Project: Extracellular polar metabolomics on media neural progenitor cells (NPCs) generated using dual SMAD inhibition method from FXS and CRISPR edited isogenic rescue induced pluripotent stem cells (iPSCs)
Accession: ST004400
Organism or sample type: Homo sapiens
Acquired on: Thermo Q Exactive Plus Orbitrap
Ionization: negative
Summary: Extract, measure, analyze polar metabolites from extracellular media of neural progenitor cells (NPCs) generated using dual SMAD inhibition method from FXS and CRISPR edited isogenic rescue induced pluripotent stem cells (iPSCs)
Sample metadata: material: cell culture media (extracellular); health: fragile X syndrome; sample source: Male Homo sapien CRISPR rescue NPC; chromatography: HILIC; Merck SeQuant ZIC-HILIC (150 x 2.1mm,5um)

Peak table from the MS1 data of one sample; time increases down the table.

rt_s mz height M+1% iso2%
401 199.170 1.7e5 - -
401 132.029 1.3e5 - -
401 158.071 1.2e5 - -
401 178.072 8.4e4 - -
402 317.112 6.5e4 - -
403 139.006 2.4e5 - -
403 128.009 1.9e5 - -
403 114.935 1.3e5 - -
403 180.057 1.2e5 - -
403 408.899 1.0e5 - -
403 160.896 8.7e4 - -
403 177.041 7.9e4 - -
403 76.003 7.9e4 - -
403 155.001 7.7e4 - -
404 93.995 7.7e5 - -
404 169.097 3.0e5 - -
404 133.991 1.6e5 - -
406 200.023 3.8e5 - -
406 356.027 2.5e5 - -
406 407.902 1.5e5 - -
406 135.011 1.5e5 - -
406 182.070 1.4e5 - -
406 290.008 8.0e4 - -
406 215.056 8.0e4 - -
406 149.986 6.1e4 - -
406 433.010 8.1e4 - -
407 138.022 2.5e5 - -
407 140.071 2.3e5 - -
407 440.148 1.6e5 20 -
407 166.050 1.1e5 - -
407 154.086 1.0e5 - -
407 147.029 9.1e4 - -
407 336.022 9.0e4 - -
407 136.039 8.2e4 - -
407 358.003 7.7e4 - -
407 388.892 7.7e4 20 -
407 258.044 6.9e4 - -
409 93.033 6.2e5 - -
409 406.903 6.0e5 - -
409 202.048 5.1e5 - -
409 163.039 4.0e5 - -
409 432.009 3.7e5 - -
409 413.999 3.2e5 19 10
409 119.049 2.1e5 - -
409 405.105 1.6e5 - -
409 89.036 1.5e5 - -
409 484.880 1.4e5 - -
409 181.063 1.3e5 - -
409 134.060 1.1e5 - -
409 215.093 1.1e5 - -
409 586.180 1.0e5 31 -
409 136.990 9.8e4 - -
409 391.155 3.4e5 21 -
409 267.066 2.2e5 8 -
409 399.097 2.2e5 24 7
409 447.164 1.2e5 - -
409 251.105 8.0e4 - -
409 564.184 7.5e4 40 16
409 594.211 6.5e4 - -
410 238.127 1.3e5 - -
410 145.061 1.0e5 - -
410 208.061 8.0e4 - -
410 95.009 7.5e4 - -
410 340.203 6.3e4 - -
410 342.120 6.0e4 - -
411 133.051 6.5e5 - -
411 135.044 5.5e5 - -
411 108.019 3.8e5 - -
411 94.976 2.1e5 - -
411 196.061 2.0e5 - -
411 135.030 1.9e5 - -
411 138.030 1.6e5 - -
411 135.066 1.5e5 - -
411 150.055 1.3e5 - -
411 176.046 1.0e5 - -
411 154.061 9.5e4 - -
411 107.049 9.0e4 - -
411 98.035 8.9e4 - -
411 217.083 8.7e4 - -
411 153.030 8.5e4 - -
411 141.066 8.2e4 - -
411 96.968 7.6e4 - -
411 294.179 7.4e4 - -
411 137.046 6.9e4 - -
411 156.066 6.6e4 - -
411 137.071 6.5e4 - -
411 366.053 6.3e4 - -
411 220.101 6.1e4 - -
412 522.183 1.1e5 24 -
413 94.003 1.8e5 - -
413 151.039 1.2e5 - -
413 172.949 7.7e4 - -
413 152.034 6.4e4 - -
413 236.024 6.2e4 - -
414 167.012 1.1e5 - -
414 103.998 1.1e5 - -
414 144.066 8.9e4 - -
416 341.109 2.0e5 - -
416 134.071 1.4e5 - -
416 199.061 1.1e5 - -
416 176.082 9.2e4 - -
416 100.003 7.2e4 - -
416 411.089 7.1e4 - -
417 242.041 8.7e4 - -
417 149.035 7.7e4 - -
417 221.045 6.7e4 - -
417 157.030 6.1e4 - -
417 443.099 2.5e5 26 4
419 105.018 7.6e5 - -
419 124.050 4.1e5 - -
419 189.077 3.7e5 - -
419 198.078 3.4e5 - -
419 110.035 3.4e5 - -
419 187.062 3.0e5 - -
419 79.956 3.0e5 - -
419 133.040 2.7e5 - -
419 138.066 2.3e5 - -
419 158.046 2.1e5 - -
419 161.082 1.7e5 - -
419 120.019 1.7e5 - -
419 152.045 1.6e5 - -
419 158.071 1.5e5 - -
419 212.094 1.4e5 - -
419 146.054 1.4e5 - -
419 312.172 1.4e5 - -
419 191.093 1.4e5 - -
419 146.024 1.3e5 - -
419 215.056 1.1e5 - -
419 203.013 1.1e5 - -
419 158.035 1.1e5 - -
419 135.019 1.0e5 - -
419 188.093 9.4e4 - -
419 177.040 9.1e4 - -
419 162.022 8.7e4 - -
419 176.046 8.7e4 - -
419 187.072 8.7e4 - -
419 110.043 8.6e4 - -
419 182.046 8.2e4 - -
419 185.046 7.9e4 - -
419 155.045 7.9e4 - -
419 136.014 7.8e4 - -
419 220.083 7.4e4 - -
419 195.905 7.1e4 - -
419 171.077 6.7e4 - -
419 141.029 6.4e4 - -
419 253.086 1.5e5 8 -
420 120.065 7.4e5 - -
420 172.062 4.1e5 - -
420 146.071 3.7e5 - -
420 210.078 2.6e5 - -
420 174.961 2.5e5 - -
420 184.006 2.5e5 - -
420 185.082 1.8e5 - -
420 211.073 1.8e5 - -
420 142.040 1.6e5 - -
420 174.066 1.6e5 - -
420 137.939 1.5e5 - -
420 147.029 1.4e5 - -
420 178.061 1.3e5 - -
420 170.046 1.1e5 - -
420 213.077 1.1e5 - -
420 172.051 9.1e4 - -
420 162.030 8.7e4 - -
420 218.104 8.3e4 - -
420 157.086 8.0e4 - -
420 150.041 7.3e4 - -
420 70.028 7.2e4 - -
420 271.095 7.2e4 - -
420 231.100 6.6e4 - -
421 94.992 2.0e5 - -
421 134.959 7.0e4 - -
422 293.891 2.4e5 6 -
423 91.029 7.5e5 - -
423 133.050 4.6e5 - -
423 369.153 4.5e5 14 3
423 233.924 4.2e5 - -
423 370.869 2.0e5 27 -
423 124.006 1.7e5 - -
423 166.017 1.6e5 - -
423 312.899 1.1e5 - -
423 114.935 8.4e4 - -
423 156.951 8.0e4 - -
423 78.973 7.1e4 - -
423 128.071 7.0e4 - -
423 235.953 6.8e4 - -
423 136.998 6.3e4 - -
424 310.902 7.5e5 - -
424 156.943 3.6e5 - -
424 194.939 2.1e5 - -
424 95.012 1.3e5 - -
424 140.045 6.8e4 - -
426 77.968 4.7e5 - -
426 137.986 4.2e5 - -
426 234.921 3.2e5 - -
426 121.028 2.8e5 - -
426 294.888 1.8e5 - -
426 417.155 1.1e5 - -
426 195.050 1.0e5 - -
426 203.013 9.0e4 - -
426 178.072 7.9e4 - -
